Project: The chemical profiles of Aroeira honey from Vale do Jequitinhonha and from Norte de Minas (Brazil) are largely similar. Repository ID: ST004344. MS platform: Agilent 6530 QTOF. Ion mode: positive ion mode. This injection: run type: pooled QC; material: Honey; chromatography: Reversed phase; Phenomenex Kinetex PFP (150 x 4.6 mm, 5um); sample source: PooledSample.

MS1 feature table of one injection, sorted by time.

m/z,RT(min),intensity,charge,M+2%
112.039,6.58,1.2e3,-,-
708.183,6.58,1.1e3,-,-
382.059,6.59,2.5e3,-,-
553.147,6.59,1.9e3,-,-
1104.239,6.59,1.7e3,1,-
331.099,6.59,1.6e3,-,-
679.230,6.59,1.5e3,-,-
298.129,6.59,1.5e3,-,-
292.028,6.59,1.4e3,-,-
716.202,6.59,1.4e3,-,-
700.233,6.59,1.3e3,-,-
222.113,6.59,1.2e3,-,-
516.191,6.59,1.1e3,-,-
528.144,6.60,3.0e3,-,-
529.151,6.60,2.8e3,1,-
405.172,6.60,2.1e3,-,-
117.057,6.60,1.9e3,-,-
178.124,6.60,1.6e3,-,-
752.148,6.60,1.3e3,-,-
896.244,6.60,1.3e3,-,-
101.038,6.60,1.2e3,-,-
108.079,6.60,1.1e3,-,-
148.076,6.61,4.9e3,-,-
701.212,6.61,3.0e3,1,-
385.085,6.61,2.8e3,-,-
554.150,6.61,1.9e3,-,-
569.117,6.61,1.7e3,-,-
407.068,6.61,1.6e3,-,-
257.981,6.61,1.6e3,-,-
855.271,6.61,1.5e3,1,-
572.139,6.61,1.3e3,-,-
314.100,6.61,1.3e3,-,-
355.128,6.61,1.3e3,-,-
544.109,6.61,1.3e3,-,-
740.207,6.61,1.1e3,-,-
559.163,6.61,1.1e3,-,-
520.205,6.62,4.6e3,1,-
188.068,6.62,3.7e3,-,-
518.212,6.62,3.1e3,1,-
391.095,6.62,2.6e3,-,-
515.187,6.62,2.5e3,-,-
353.135,6.62,2.4e3,-,-
549.167,6.62,2.3e3,1,-
365.107,6.62,2.1e3,-,-
723.194,6.62,2.0e3,1,-
339.106,6.62,2.0e3,-,-
104.091,6.62,1.9e3,-,-
556.172,6.62,1.8e3,-,-
517.176,6.62,1.7e3,-,-
381.050,6.62,1.7e3,-,-
1104.247,6.62,1.6e3,1,-
387.161,6.62,1.5e3,-,-
547.138,6.62,1.5e3,-,-
234.061,6.62,1.4e3,-,-
721.216,6.62,1.2e3,1,-
120.662,6.62,1.2e3,-,-
255.982,6.62,3.3e3,-,-
353.132,6.62,3.0e3,-,-
539.157,6.62,2.3e3,-,-
250.039,6.62,1.8e3,-,-
542.187,6.62,1.7e3,-,-
373.107,6.62,1.7e3,-,-
421.061,6.62,1.4e3,1,-
230.080,6.62,1.3e3,-,-
333.112,6.62,1.3e3,-,-
750.162,6.62,1.2e3,-,-
730.166,6.62,1.1e3,-,-
302.010,6.63,2.5e3,-,-
499.166,6.63,1.7e3,-,-
677.240,6.63,1.6e3,-,-
190.086,6.63,1.2e3,-,-
568.114,6.63,1.1e3,-,-
264.054,6.64,2.0e3,-,-
392.097,6.64,1.4e3,-,-
311.074,6.65,2.5e3,-,-
167.034,6.65,1.3e3,-,-
299.116,6.66,1.6e3,-,-
420.033,6.66,1.3e3,-,-
188.067,6.67,1.7e3,-,-
546.150,6.67,1.5e3,-,-
331.150,6.67,1.2e3,-,-
156.078,6.67,1.2e3,-,-
454.171,6.67,1.8e3,-,-
216.981,6.67,1.1e3,-,-
320.124,6.68,4.9e3,-,-
217.104,6.68,2.5e3,-,-
274.109,6.68,1.3e3,-,-
321.139,6.69,2.0e3,-,-
401.195,6.70,1.1e3,-,-
201.064,6.72,1.2e3,-,-
529.203,6.72,2.1e3,1,-
184.096,6.72,1.8e3,-,-
116.932,6.72,1.2e3,-,-
401.190,6.72,1.0e3,-,-
202.108,6.73,2.7e3,-,-
156.139,6.73,1.4e3,-,-
353.303,6.73,1.1e3,-,-
194.119,6.74,1.5e3,-,-
393.202,6.77,2.1e3,-,-
179.088,6.77,1.3e3,-,-
446.203,6.78,2.6e3,-,-
283.124,6.78,2.2e3,-,-
162.092,6.78,1.2e3,-,-
354.156,6.78,2.8e3,-,-
138.965,6.78,1.5e3,-,-
322.130,6.78,1.1e3,-,-
116.071,6.78,1.1e3,-,-
231.084,6.80,1.5e3,-,-
315.157,6.80,1.5e3,-,-
134.097,6.81,2.3e3,-,-
149.062,6.81,1.9e3,-,-
120.123,6.82,1.1e3,-,-
256.110,6.83,1.3e3,-,-
274.119,6.83,2.5e3,1,-
156.077,6.83,2.4e3,-,-
230.129,6.84,2.6e3,-,-
125.023,6.84,1.8e3,-,-
342.107,6.84,1.6e3,-,-
127.073,6.84,1.1e3,-,-
501.158,6.85,1.8e3,-,-
148.074,6.85,1.4e3,-,-
134.059,6.85,1.1e3,-,-
131.063,6.86,1.1e3,-,-
180.976,6.86,1.1e3,-,-
191.117,6.87,3.7e3,-,-
173.107,6.87,3.2e3,-,-
234.113,6.87,2.2e3,-,-
262.107,6.87,2.1e3,-,-
185.112,6.87,1.3e3,-,-
139.038,6.87,1.1e3,-,-
298.129,6.88,4.6e3,1,-
221.092,6.88,2.9e3,-,-
188.072,6.88,2.0e3,-,-
157.076,6.88,1.7e3,-,-
247.112,6.88,1.6e3,-,-
120.954,6.88,1.4e3,-,-
333.106,6.88,1.2e3,-,-
140.959,6.88,1.1e3,-,-
217.105,6.89,4.2e3,-,-
389.131,6.89,1.9e3,-,-
234.111,6.89,1.5e3,-,-
230.082,6.89,1.5e3,-,-
363.116,6.89,1.1e3,-,-
188.070,6.89,2.7e3,-,-
205.098,6.89,1.4e3,-,-
152.903,6.89,1.4e3,-,-
252.121,6.89,1.1e3,-,-
131.069,6.89,1.1e3,-,-
248.125,6.89,1.1e3,-,-
353.301,6.89,1.1e3,-,-
158.060,6.90,4.5e3,-,-
118.065,6.90,1.8e3,-,-
247.108,6.90,1.6e3,-,-
136.076,6.91,4.3e3,-,-
192.067,6.91,1.3e3,-,-
174.054,6.91,1.2e3,-,-
339.156,6.92,1.3e3,-,-
231.083,6.92,1.2e3,-,-
194.118,6.93,2.7e3,-,-
107.072,6.93,1.5e3,-,-
177.102,6.93,1.2e3,-,-
166.959,6.94,1.4e3,-,-
246.112,6.94,1.2e3,-,-
131.930,6.95,4.6e3,-,-
311.074,6.95,3.0e3,1,-
138.964,6.95,1.8e3,-,-
294.135,6.95,1.6e3,-,-
111.044,6.95,1.4e3,-,-
349.177,6.95,1.1e3,-,-
264.126,6.96,2.1e3,-,-
134.893,6.96,1.3e3,-,-
543.183,6.96,1.2e3,1,-
162.130,6.96,1.1e3,-,-
144.102,6.96,1.1e3,-,-
315.159,6.98,1.2e3,-,-
146.061,6.99,3.4e3,-,-
279.160,6.99,1.8e3,-,-
216.982,6.99,1.4e3,-,-
145.077,6.99,1.1e3,-,-
187.151,7.00,1.0e3,-,-
157.075,7.01,1.7e3,-,-
149.054,7.02,1.8e3,-,-
326.160,7.03,1.8e3,-,-
227.126,7.03,1.7e3,-,-
116.070,7.04,1.4e3,-,-
252.124,7.05,1.2e3,-,-
135.044,7.05,1.1e3,-,-
144.099,7.05,1.1e3,-,-
206.118,7.05,1.4e3,-,-
111.044,7.06,1.6e3,-,-
414.269,7.06,1.6e3,-,-
315.155,7.06,1.2e3,-,-
232.136,7.07,2.1e3,-,-
260.092,7.07,1.8e3,-,-
129.103,7.07,1.3e3,-,-
317.114,7.07,1.2e3,-,-
140.959,7.07,1.1e3,-,-
353.302,7.09,1.1e3,-,-
136.075,7.10,1.7e3,-,-
290.159,7.10,1.3e3,-,-
